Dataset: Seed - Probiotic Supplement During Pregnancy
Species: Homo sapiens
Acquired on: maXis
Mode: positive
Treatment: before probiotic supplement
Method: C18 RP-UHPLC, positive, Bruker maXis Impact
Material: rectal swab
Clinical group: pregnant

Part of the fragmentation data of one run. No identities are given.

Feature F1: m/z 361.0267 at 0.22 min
masses = [98.0982, 143.0323, 171.0294, 182.9578, 184.9637, 187.0646, 192.9891, 202.0687, 210.9953, 214.9213, 218.9872, 238.0655, 241.0037, 244.0796, 274.0921, 293.0828, 305.0816, 328.0983];
heights = [6, 53, 6, 7, 6, 8, 6, 22, 8, 7, 8, 6, 7, 100, 18, 6, 7, 9];

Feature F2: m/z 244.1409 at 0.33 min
masses = [84.0831, 85.0510, 88.0895, 97.0300, 113.0831, 114.0653, 130.0492, 130.1096, 149.0734, 156.9816, 161.0724, 163.0870, 167.0930, 174.0881, 179.0841, 181.0725, 182.1069, 184.1191, 198.1103, 199.0842, 226.1323, 244.1415];
heights = [10, 14, 7, 14, 100, 13, 12, 20, 11, 13, 9, 14, 14, 22, 8, 9, 9, 10, 8, 9, 9, 87];

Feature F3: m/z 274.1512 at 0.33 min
masses = [86.0996, 96.0457, 97.0297, 113.0838, 128.1084, 130.0510, 130.1105, 131.0583, 142.0516, 145.0195, 164.1071, 168.0892, 202.0844, 208.1198, 209.0914, 211.1135, 223.1451, 230.1405, 237.1006, 238.0720, 272.1357, 274.1502];
heights = [11, 10, 18, 81, 13, 10, 22, 10, 15, 11, 27, 19, 20, 13, 9, 9, 43, 11, 9, 16, 100, 35];

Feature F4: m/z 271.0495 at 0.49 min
masses = [72.9635, 98.9777, 108.9964, 110.9774, 111.0127, 113.0844, 121.0654, 128.1059, 129.0233, 137.0737, 139.0373, 145.0193, 147.0338, 155.0036, 156.0045, 165.0421, 173.0134, 191.0248];
heights = [4, 8, 7, 12, 33, 22, 5, 4, 41, 5, 14, 5, 21, 100, 7, 7, 54, 23];

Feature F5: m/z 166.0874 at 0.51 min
masses = [77.0395, 79.0558, 84.9622, 91.0562, 93.0709, 102.0459, 103.0554, 104.0583, 105.0502, 107.0523, 118.0639, 119.0730, 120.0822, 121.0853, 131.0518, 150.0927];
heights = [5, 3, 4, 8, 8, 4, 71, 8, 2, 1, 2, 2, 100, 10, 2, 1];

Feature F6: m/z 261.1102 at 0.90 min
masses = [110.0365, 113.0836, 125.0618, 137.0534, 150.0571, 152.0716, 162.0413, 171.0317, 177.0654, 180.1029, 194.0945, 219.0906, 247.1183];
heights = [5, 44, 10, 6, 9, 100, 4, 6, 29, 9, 8, 10, 13];

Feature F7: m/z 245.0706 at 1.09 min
masses = [84.9622, 115.0085, 118.0479, 123.0128, 127.0069, 129.0234, 137.0283, 141.0257, 145.0179, 147.0338, 155.0395, 159.0359, 162.0809, 171.0863, 173.0497, 180.0947, 181.0548, 187.0254, 191.0644, 199.0645, 200.0689, 217.0765];
heights = [13, 10, 9, 9, 23, 15, 34, 17, 8, 19, 38, 11, 10, 25, 26, 9, 92, 8, 12, 100, 12, 52];

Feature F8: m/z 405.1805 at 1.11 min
masses = [127.0072, 141.0259, 143.1078, 181.0548, 182.0579, 183.0984, 191.0234, 199.0648, 200.0688, 217.0764, 218.0808, 227.0605, 228.0628, 235.0859, 245.0704, 246.0738, 247.0709, 263.0799, 264.0829, 323.1465, 341.1684, 359.1734];
heights = [2, 2, 4, 63, 5, 3, 2, 87, 10, 74, 11, 28, 3, 16, 100, 11, 3, 24, 3, 2, 6, 4];

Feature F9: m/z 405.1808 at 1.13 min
masses = [84.9614, 141.0216, 143.1091, 159.0342, 181.0548, 182.0584, 183.1030, 199.0648, 200.0683, 217.0757, 218.0785, 219.0829, 227.0604, 228.0666, 235.0853, 245.0710, 246.0762, 249.0645, 263.0809, 264.0889, 323.1469, 341.1625];
heights = [3, 3, 4, 3, 51, 3, 3, 100, 14, 87, 5, 3, 30, 4, 12, 98, 7, 2, 29, 3, 4, 4];

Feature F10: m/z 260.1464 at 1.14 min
masses = [100.0367, 109.0427, 115.0054, 118.0494, 125.0965, 126.9851, 127.0099, 135.0583, 143.1067, 144.0644, 144.9953, 155.0415, 162.0805, 171.0865, 173.0516, 180.0924, 181.0542, 199.0656, 217.0743];
heights = [9, 13, 10, 16, 19, 10, 10, 13, 13, 8, 8, 11, 51, 100, 13, 38, 32, 55, 43];

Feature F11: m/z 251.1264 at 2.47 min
masses = [105.0712, 130.0667, 132.0805, 251.1276];
heights = [5, 5, 14, 100];

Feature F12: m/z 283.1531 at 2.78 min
masses = [145.1012, 150.0910, 165.0953, 177.1393, 178.1429, 180.9968, 197.0491, 199.0057, 199.0672, 205.1335, 215.0637, 219.1503, 223.1446, 233.0708, 237.1602, 241.0166, 247.1450, 248.1491, 259.0305, 265.1519, 266.1552, 281.1358];
heights = [4, 4, 7, 81, 14, 7, 4, 9, 4, 17, 5, 14, 18, 6, 4, 7, 100, 13, 5, 52, 9, 24];

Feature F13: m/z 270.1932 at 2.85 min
masses = [71.0632, 95.0873, 112.1110, 113.0834, 122.0931, 123.0832, 137.1084, 139.0625, 140.1086, 141.1118, 153.0777, 158.1189, 159.1223, 165.1010, 186.1493, 200.1386, 211.1456, 212.1494, 233.1654, 235.1565, 251.1759, 270.1927];
heights = [5, 22, 5, 100, 6, 8, 5, 15, 47, 6, 5, 80, 12, 6, 26, 20, 14, 5, 15, 7, 9, 84];

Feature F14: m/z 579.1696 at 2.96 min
masses = [147.0456, 205.0489, 281.1347, 283.1515, 284.1539, 321.1325, 323.1488, 325.2008, 337.1059, 365.0891, 365.1329, 577.2816, 579.1677];
heights = [4, 5, 4, 19, 5, 4, 15, 7, 10, 5, 5, 5, 100];

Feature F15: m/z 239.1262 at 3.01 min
masses = [79.0577, 81.0716, 89.0406, 91.0550, 105.0713, 107.0495, 109.0530, 113.0829, 122.0620, 130.1101, 135.0454, 139.1253, 147.0576, 147.0893, 179.0715, 179.1172, 192.1392, 197.1313, 207.0975, 220.1355, 221.1134, 239.1264];
heights = [5, 5, 7, 7, 5, 4, 14, 6, 9, 15, 39, 13, 5, 5, 12, 7, 9, 5, 13, 17, 6, 100];

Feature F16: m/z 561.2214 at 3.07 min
masses = [195.0328, 213.0445, 214.0493, 231.0552, 232.0582, 233.0587, 249.0653, 250.0684, 369.1224, 387.1328, 388.1364, 389.1376, 391.1266, 405.1435];
heights = [3, 45, 2, 54, 6, 1, 34, 3, 1, 100, 19, 3, 1, 3];

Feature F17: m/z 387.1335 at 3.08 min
masses = [139.0076, 153.0222, 157.0164, 171.0324, 175.0316, 193.0372, 195.0336, 196.0398, 211.0058, 213.0441, 213.1115, 214.0460, 229.0193, 231.0551, 232.0562, 247.0277, 249.0645, 250.0685, 258.1350, 367.2117, 385.1793, 385.2297];
heights = [3, 4, 3, 3, 2, 2, 46, 2, 3, 100, 8, 6, 2, 93, 8, 3, 38, 3, 3, 2, 2, 3];

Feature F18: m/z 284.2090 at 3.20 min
masses = [71.0620, 85.0511, 88.0893, 109.1021, 113.0833, 119.0861, 137.0979, 139.0623, 154.1235, 167.0941, 172.1340, 173.1375, 179.1192, 184.1207, 200.1652, 214.1550, 221.1397, 225.1598, 241.1633, 249.1733, 265.1415, 284.2088];
heights = [9, 5, 6, 12, 85, 4, 8, 8, 72, 23, 79, 8, 4, 9, 24, 38, 8, 21, 6, 9, 9, 100];

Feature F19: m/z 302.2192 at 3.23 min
masses = [60.0592, 71.0607, 85.0527, 88.0887, 105.0722, 107.0860, 113.0833, 114.0848, 120.0910, 130.1095, 135.0817, 154.1238, 155.1270, 162.0948, 169.0545, 172.1335, 173.1389, 213.0192, 221.1425, 257.1010, 269.0727, 284.2089];
heights = [2, 7, 9, 14, 2, 3, 100, 4, 2, 73, 3, 16, 2, 3, 3, 14, 2, 2, 4, 2, 3, 9];

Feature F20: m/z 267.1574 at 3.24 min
masses = [93.0712, 107.0863, 113.0833, 114.0703, 119.0854, 129.0751, 145.1015, 161.0611, 161.0988, 167.0365, 173.0939, 189.0452, 191.0820, 247.1321, 249.1062, 265.1018, 265.1417, 267.1566];
heights = [1, 2, 2, 2, 1, 2, 2, 2, 1, 2, 2, 1, 2, 2, 1, 5, 20, 100];

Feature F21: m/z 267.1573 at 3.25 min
masses = [95.0876, 97.0715, 99.0448, 105.0725, 107.0536, 113.0849, 123.0818, 129.0708, 135.0790, 144.0578, 150.0666, 151.1237, 152.0814, 158.0686, 167.0415, 171.0801, 204.0780, 250.1440, 252.1762, 265.1046, 265.1411, 267.1565];
heights = [2, 2, 1, 3, 1, 2, 2, 3, 2, 2, 1, 1, 1, 2, 1, 1, 3, 3, 1, 6, 22, 100];

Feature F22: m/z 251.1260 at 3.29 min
masses = [115.0556, 128.0632, 129.0704, 131.0861, 141.0703, 142.0791, 144.0579, 145.0647, 146.0733, 157.0652, 158.0715, 159.0815, 161.0961, 170.0728, 171.0809, 173.0594, 187.0758, 189.0907, 203.0708, 204.0778, 249.1134, 251.1258];
heights = [22, 63, 76, 58, 51, 29, 43, 28, 29, 59, 28, 100, 27, 48, 32, 24, 46, 25, 49, 60, 36, 31];

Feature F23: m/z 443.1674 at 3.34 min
masses = [94.0645, 121.0664, 130.1091, 133.0689, 147.0463, 151.0401, 159.0792, 163.1529, 165.0550, 181.0482, 189.0909, 191.1136, 203.0709, 208.1302, 225.0835, 249.1124, 267.1590, 303.0802, 382.2213, 440.2748, 441.2264, 443.1667];
heights = [4, 5, 7, 4, 4, 5, 5, 4, 4, 7, 5, 4, 4, 5, 4, 19, 7, 8, 5, 5, 7, 100];

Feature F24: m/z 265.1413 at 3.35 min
masses = [125.0952, 128.0646, 129.0713, 131.0863, 141.0707, 142.0789, 144.0572, 145.0649, 157.0655, 159.0811, 161.0961, 169.0757, 170.0728, 174.0672, 187.0756, 189.0915, 203.0725, 204.0784, 216.0794, 231.1006, 249.1116, 265.1409];
heights = [18, 26, 40, 38, 24, 20, 42, 21, 40, 100, 21, 24, 54, 16, 66, 20, 31, 45, 23, 16, 65, 64];

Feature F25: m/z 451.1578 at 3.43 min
masses = [121.0292, 130.1110, 160.9905, 181.0489, 195.0678, 197.0122, 215.0556, 222.0815, 223.1326, 229.0763, 267.1560, 268.1575, 269.0332, 271.1296, 273.1681, 283.1170, 285.1022, 289.1900, 290.1010, 298.1993, 449.2255, 451.1576];
heights = [8, 5, 5, 14, 5, 5, 5, 5, 7, 6, 53, 14, 5, 6, 5, 9, 10, 11, 5, 10, 11, 100];

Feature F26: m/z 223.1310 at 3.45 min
masses = [95.0870, 97.0663, 105.0355, 105.0718, 107.0864, 109.1032, 121.1022, 123.0814, 127.0075, 133.0613, 133.1019, 135.0796, 137.0970, 151.0712, 151.1122, 158.1119, 160.9920, 165.1391, 167.0387, 185.0481, 207.1481, 223.1316];
heights = [9, 9, 13, 8, 11, 13, 9, 22, 8, 7, 11, 6, 8, 11, 14, 7, 10, 36, 9, 21, 10, 100];

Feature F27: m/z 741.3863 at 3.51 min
masses = [145.0528, 205.0863, 217.0866, 235.0962, 247.1111, 255.1206, 277.1026, 294.1396, 309.1019, 341.1576, 383.1473, 443.1360, 445.1861, 451.1604, 467.1256, 524.1713, 524.2438, 603.2095, 738.3863, 741.3857];
heights = [1, 2, 1, 2, 1, 1, 2, 1, 1, 1, 1, 1, 1, 1, 1, 1, 1, 1, 1, 100];

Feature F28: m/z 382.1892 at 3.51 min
masses = [98.9763, 110.9759, 115.0574, 141.0681, 152.9845, 167.0290, 167.0710, 168.0726, 170.9987, 193.0865, 201.0087, 203.0677, 205.0858, 219.0195, 229.0844, 237.0286, 243.0658, 263.1077, 273.0431, 363.1859, 365.2007, 382.1896];
heights = [23, 15, 10, 10, 13, 10, 100, 12, 14, 11, 59, 18, 18, 70, 10, 59, 13, 11, 22, 17, 20, 49];

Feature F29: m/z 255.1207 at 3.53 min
masses = [105.0712, 109.0647, 117.0745, 121.0688, 149.0985, 167.0397, 167.1215, 207.1015, 211.0684, 211.1487, 235.1310, 235.1819, 253.1416];
heights = [7, 5, 6, 5, 6, 8, 12, 23, 7, 7, 16, 14, 100];

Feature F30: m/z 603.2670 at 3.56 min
masses = [209.0493, 227.0596, 228.0633, 245.0701, 246.0735, 263.0805, 264.0837, 281.0910, 415.1633, 416.1668, 417.1679, 419.1561, 433.1735];
heights = [1, 32, 3, 37, 4, 27, 3, 1, 100, 21, 4, 1, 3];

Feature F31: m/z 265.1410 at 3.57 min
masses = [97.0644, 105.0713, 110.0709, 123.0797, 125.0628, 131.0849, 135.0684, 145.0646, 153.0229, 166.1346, 171.0342, 189.0880, 191.0387, 191.1297, 207.0999, 209.0479, 209.1156, 227.0620, 245.0695, 249.1487, 263.1239, 265.1410];
heights = [7, 5, 5, 5, 9, 6, 7, 12, 6, 10, 6, 5, 5, 7, 5, 15, 11, 11, 10, 8, 23, 100];

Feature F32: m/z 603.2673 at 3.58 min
masses = [181.0507, 209.0476, 227.0595, 228.0628, 245.0703, 246.0733, 263.0804, 264.0837, 281.0906, 397.1533, 415.1637, 416.1672, 417.1683, 433.1737, 441.1508];
heights = [1, 2, 36, 4, 45, 4, 37, 3, 2, 1, 100, 21, 4, 3, 1];

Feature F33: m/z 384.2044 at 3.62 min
masses = [107.0512, 139.1086, 151.0386, 165.0873, 207.0323, 221.0770, 225.0956, 277.0981, 340.1994, 365.1950, 365.2375, 381.1105, 381.2285, 382.1943, 382.2237, 384.2049];
heights = [21, 9, 10, 12, 11, 9, 9, 12, 12, 16, 13, 9, 11, 8, 14, 100];

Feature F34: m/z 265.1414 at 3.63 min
masses = [83.0516, 97.0659, 107.0490, 107.0876, 109.0667, 111.0812, 119.0857, 125.0641, 130.1052, 131.0862, 134.0610, 135.0826, 145.1006, 149.0958, 162.1254, 197.0153, 209.0471, 209.1137, 227.0538, 249.1494, 263.1279, 265.1407];
heights = [4, 9, 5, 7, 9, 4, 4, 5, 5, 5, 7, 5, 7, 7, 5, 4, 5, 7, 6, 6, 20, 100];

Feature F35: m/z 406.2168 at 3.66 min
masses = [89.0618, 151.0497, 167.0685, 181.0476, 189.0409, 203.0705, 207.0569, 218.0886, 233.0750, 236.1294, 249.1568, 265.1461, 386.2200, 389.1895, 389.2456, 391.2079, 392.2118, 403.2086, 403.7061, 404.2091, 406.2166];
heights = [3, 2, 3, 2, 3, 2, 2, 2, 4, 3, 2, 2, 2, 3, 2, 8, 2, 4, 5, 4, 100];

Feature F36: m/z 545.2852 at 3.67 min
masses = [81.0353, 123.0437, 239.0364, 249.1111, 258.0826, 267.0903, 267.1558, 283.1017, 283.1521, 284.1506, 291.1227, 292.1173, 307.1509, 308.1584, 317.0613, 520.2634, 542.2773, 542.7734, 543.1880, 543.2726, 543.7724, 545.2838];
heights = [1, 1, 1, 2, 1, 2, 2, 1, 26, 2, 4, 2, 6, 1, 1, 1, 9, 5, 2, 3, 1, 100];

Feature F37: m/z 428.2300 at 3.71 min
masses = [123.0796, 130.1087, 133.0907, 171.0514, 173.0560, 174.0744, 215.0737, 217.0484, 225.0569, 229.0759, 232.0716, 233.0747, 251.0801, 257.0720, 267.2030, 277.1009, 425.2455, 425.7175, 426.2204, 426.2595, 426.7196, 428.2283];
heights = [2, 4, 2, 2, 2, 2, 2, 2, 2, 2, 27, 4, 2, 2, 2, 3, 9, 2, 4, 4, 3, 100];

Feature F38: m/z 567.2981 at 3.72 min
masses = [89.0608, 105.0343, 133.0872, 137.0577, 163.0408, 165.0522, 177.1140, 181.0515, 243.1207, 283.1520, 285.0758, 307.1522, 309.1627, 323.1806, 349.1792, 393.2128, 542.2816, 548.2840, 564.2943, 564.7910, 565.3038, 567.2979];
heights = [3, 2, 5, 1, 2, 1, 3, 5, 2, 4, 2, 2, 2, 2, 2, 2, 2, 1, 8, 5, 6, 100];

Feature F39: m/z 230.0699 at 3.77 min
masses = [77.0403, 95.0498, 100.9913, 105.0347, 106.0375, 117.0004, 145.0172, 147.9833, 149.0604, 150.0632, 160.9915, 161.9949, 163.0278, 164.9854, 165.9943, 179.0017, 180.0059, 184.0047, 197.0132, 198.0157, 215.0236, 216.0262];
heights = [11, 5, 5, 96, 6, 6, 11, 13, 30, 2, 100, 9, 7, 4, 10, 78, 5, 8, 58, 4, 30, 3];

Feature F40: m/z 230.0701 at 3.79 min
masses = [56.9670, 77.0399, 81.0331, 93.0027, 95.0503, 100.9913, 105.0343, 106.0388, 117.0016, 145.0176, 147.9831, 149.0605, 160.9915, 161.9941, 163.0305, 165.9940, 179.0027, 180.0050, 184.0052, 197.0123, 198.0157, 215.0229];
heights = [3, 16, 3, 5, 4, 11, 98, 9, 5, 11, 12, 23, 100, 7, 3, 13, 89, 6, 4, 51, 8, 28];

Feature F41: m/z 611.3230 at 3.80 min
masses = [87.0454, 89.0614, 111.0448, 131.0701, 133.0885, 155.0708, 177.1115, 199.0952, 243.1200, 261.1325, 337.1971, 349.1869, 365.1906, 405.1887, 421.1466, 586.3029, 586.8066, 608.3129, 608.8156, 609.2244, 609.3204, 611.3235];
heights = [1, 4, 1, 1, 4, 1, 2, 1, 1, 1, 1, 1, 1, 1, 1, 1, 1, 9, 6, 1, 5, 100];

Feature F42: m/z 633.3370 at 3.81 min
masses = [87.0459, 89.0609, 133.0874, 181.0506, 267.1188, 301.0981, 343.1628, 344.1724, 351.1724, 365.1969, 367.2081, 389.1721, 391.1696, 437.2329, 469.2648, 481.2619, 512.2341, 630.3256, 630.8294, 631.3360, 631.8248, 633.3353];
heights = [1, 2, 3, 3, 1, 1, 2, 7, 1, 1, 1, 1, 1, 1, 1, 1, 1, 10, 7, 3, 1, 100];

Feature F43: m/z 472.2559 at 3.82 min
masses = [89.0614, 123.0428, 167.0745, 180.1057, 180.1262, 209.1134, 233.0784, 234.0821, 261.1074, 263.1247, 265.1416, 266.1475, 267.1183, 283.0874, 289.1000, 299.0575, 300.1415, 301.0974, 469.2404, 469.2782, 470.2514, 472.2551];
heights = [5, 4, 5, 4, 4, 4, 39, 5, 13, 15, 22, 4, 16, 4, 5, 4, 5, 6, 8, 11, 6, 100];

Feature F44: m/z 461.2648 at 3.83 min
masses = [125.0966, 201.1288, 205.0796, 233.0773, 234.0822, 243.0907, 249.1472, 250.1488, 251.1222, 251.1620, 252.1620, 261.1074, 263.1267, 281.0461, 289.1074, 291.1304, 299.0585, 301.0974, 445.2270, 459.2162, 459.2813, 461.2603];
heights = [10, 7, 9, 70, 10, 9, 23, 8, 9, 100, 10, 9, 15, 9, 10, 7, 10, 8, 7, 7, 8, 15];

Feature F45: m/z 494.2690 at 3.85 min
masses = [149.0622, 149.0970, 181.0503, 221.1159, 227.0549, 233.0779, 245.0677, 247.0620, 249.1466, 251.1619, 252.1286, 263.0800, 267.1611, 269.0399, 281.1687, 283.1518, 285.0660, 301.1045, 491.2645, 491.7616, 492.2631, 494.2685];
heights = [1, 1, 1, 1, 1, 3, 1, 1, 1, 3, 1, 2, 2, 1, 3, 4, 1, 1, 6, 3, 2, 100];

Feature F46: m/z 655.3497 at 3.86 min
masses = [87.0461, 89.0613, 133.0875, 137.0614, 149.0605, 177.1096, 205.0486, 221.1395, 261.1349, 321.1080, 323.1461, 337.1077, 352.2170, 413.1198, 437.2339, 469.2088, 481.2566, 652.2484, 652.3427, 652.8413, 653.3446, 655.3488];
heights = [1, 3, 4, 1, 1, 1, 1, 1, 1, 1, 1, 1, 1, 1, 1, 1, 1, 1, 10, 5, 3, 100];

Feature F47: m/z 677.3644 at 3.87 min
masses = [89.0598, 133.0870, 177.1122, 181.0496, 235.1014, 319.1482, 335.1804, 336.1894, 349.1940, 351.1800, 351.2158, 365.1928, 367.2047, 674.3552, 674.8523, 675.2263, 675.3558, 677.3607];
heights = [1, 2, 1, 1, 1, 1, 2, 1, 1, 1, 1, 1, 1, 10, 5, 1, 4, 100];

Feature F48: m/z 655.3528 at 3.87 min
masses = [87.0449, 89.0612, 133.0871, 137.0581, 155.0694, 177.1113, 195.1261, 199.0959, 205.0468, 206.0503, 233.0801, 303.0865, 335.1777, 351.1772, 415.1359, 437.2341, 652.3415, 652.8354, 653.2258, 653.3577, 653.8483, 655.3474];
heights = [2, 10, 17, 2, 2, 7, 2, 3, 7, 2, 2, 1, 3, 2, 3, 2, 11, 5, 2, 5, 2, 100];

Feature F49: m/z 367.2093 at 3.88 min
masses = [105.0356, 137.0620, 141.0938, 149.0586, 150.0627, 203.0671, 206.0813, 207.1002, 208.1328, 233.1604, 251.1257, 252.1293, 252.1712, 293.1377, 309.1664, 322.2247, 323.1201, 331.1805, 349.2011, 350.2006, 365.1927, 367.2081];
heights = [4, 3, 3, 3, 5, 3, 3, 4, 5, 3, 49, 3, 5, 6, 7, 5, 3, 3, 18, 6, 40, 100];

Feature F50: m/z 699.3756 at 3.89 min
masses = [89.0620, 121.0659, 133.0866, 137.0612, 177.1113, 181.0515, 195.0614, 222.1149, 239.1432, 287.1508, 323.1475, 327.1982, 391.2101, 393.1855, 451.1546, 674.3500, 696.3655, 696.8675, 697.3570, 697.3984, 697.8598, 699.3757];
heights = [5, 1, 11, 1, 2, 1, 1, 1, 2, 2, 2, 1, 1, 1, 1, 1, 10, 7, 3, 4, 1, 100];

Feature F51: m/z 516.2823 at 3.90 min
masses = [89.0609, 109.1017, 133.0860, 135.0833, 161.0567, 177.1144, 193.1602, 197.0149, 211.1679, 233.0814, 262.0484, 281.1686, 293.1695, 304.0995, 305.1364, 306.1372, 318.1700, 333.0654, 345.1418, 513.2867, 514.2711, 516.2828];
heights = [7, 7, 10, 4, 5, 5, 5, 5, 6, 8, 4, 4, 4, 4, 13, 4, 4, 11, 4, 6, 6, 100];

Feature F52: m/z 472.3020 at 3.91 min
masses = [108.0820, 110.0720, 135.0665, 150.0927, 161.0576, 168.1030, 180.1244, 181.1296, 233.0794, 249.1473, 265.1419, 275.1777, 293.1851, 301.1549, 302.1580, 335.1830, 345.1783, 427.2425, 428.2462, 469.2276, 470.2631, 472.2975];
heights = [6, 30, 36, 6, 5, 19, 100, 12, 8, 10, 10, 8, 16, 10, 5, 6, 11, 34, 10, 5, 7, 18];

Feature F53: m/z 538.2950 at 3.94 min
masses = [124.0819, 133.0858, 155.1028, 177.1117, 180.1045, 225.1472, 233.0730, 277.1058, 278.1102, 279.1216, 283.0799, 309.1649, 323.1881, 331.1548, 333.0653, 377.0996, 477.2498, 535.2894, 535.7827, 536.2798, 536.3362, 538.2942];
heights = [2, 5, 2, 2, 2, 2, 2, 3, 2, 2, 2, 2, 2, 2, 2, 2, 2, 8, 2, 4, 4, 100];

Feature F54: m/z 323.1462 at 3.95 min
masses = [83.0884, 107.0478, 108.0825, 109.0849, 121.0640, 123.0419, 126.0905, 136.0764, 150.0918, 160.9905, 165.1136, 168.1031, 178.0880, 196.0963, 209.1723, 216.1236, 225.0892, 288.1971, 306.2056, 307.2402, 321.1684, 323.1459];
heights = [8, 5, 19, 5, 5, 6, 16, 32, 29, 6, 9, 40, 16, 10, 6, 6, 5, 11, 14, 6, 34, 100];

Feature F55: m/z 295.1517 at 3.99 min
masses = [93.0710, 122.0708, 123.0806, 139.1125, 160.9921, 161.0973, 168.9953, 179.0028, 182.0941, 183.0108, 197.0146, 206.1635, 224.1732, 234.1515, 239.0353, 252.1710, 259.0833, 275.0581, 277.1408, 293.1349, 293.1726, 295.1510];
heights = [3, 3, 3, 5, 7, 4, 3, 6, 3, 7, 7, 9, 4, 5, 8, 4, 4, 4, 4, 14, 4, 100];

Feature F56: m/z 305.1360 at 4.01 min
masses = [79.0553, 97.0670, 105.0358, 121.1037, 131.0866, 145.0691, 146.1005, 149.0944, 160.9907, 173.0910, 179.0023, 184.0083, 184.9561, 197.0119, 204.1362, 211.0666, 225.0504, 237.1117, 288.1952, 303.1186, 305.1358];
heights = [2, 3, 4, 4, 4, 3, 3, 3, 12, 3, 14, 4, 3, 15, 3, 3, 3, 8, 3, 6, 100];

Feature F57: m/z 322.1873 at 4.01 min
masses = [105.0349, 105.0715, 106.0390, 113.0835, 145.1017, 149.1059, 177.1393, 193.0887, 193.1348, 223.1451, 224.1495, 251.1621, 261.2338, 276.1443, 288.1885, 289.1384, 289.2275, 290.2315, 305.2195, 306.1698, 306.2075, 307.2376];
heights = [77, 7, 13, 41, 7, 6, 49, 17, 6, 22, 7, 6, 7, 6, 7, 6, 93, 7, 6, 6, 24, 100];

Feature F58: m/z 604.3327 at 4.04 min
masses = [89.0586, 102.0667, 133.0864, 166.0898, 177.1103, 183.1011, 231.0984, 233.0771, 243.0866, 277.1447, 305.1396, 351.1766, 379.1632, 391.1723, 417.1847, 421.1609, 439.1594, 457.1824, 588.3557, 601.3250, 602.2874, 604.3339];
heights = [4, 2, 7, 2, 4, 2, 3, 2, 3, 2, 2, 2, 2, 2, 2, 4, 2, 3, 2, 2, 2, 100];

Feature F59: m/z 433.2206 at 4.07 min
masses = [89.0608, 107.0500, 128.0711, 131.0492, 133.0652, 147.0783, 149.0563, 156.1015, 173.0963, 181.0491, 187.1111, 189.1249, 233.0774, 261.1102, 307.1659, 361.1768, 417.2180, 417.2587, 430.3303, 431.2109, 431.2518, 431.3339];
heights = [6, 32, 13, 17, 11, 7, 10, 7, 9, 6, 9, 6, 10, 6, 10, 8, 7, 6, 100, 7, 8, 52];

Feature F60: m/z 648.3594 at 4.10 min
masses = [89.0608, 123.0450, 133.0865, 155.1039, 177.1114, 233.0768, 233.1183, 233.1514, 262.1346, 307.1475, 333.1321, 335.1829, 337.1055, 347.1762, 351.2086, 365.1270, 367.2043, 385.1887, 405.1932, 617.3328, 646.3653, 648.3599];
heights = [8, 3, 15, 4, 4, 21, 4, 3, 3, 3, 4, 4, 3, 3, 6, 3, 4, 3, 3, 4, 4, 100];
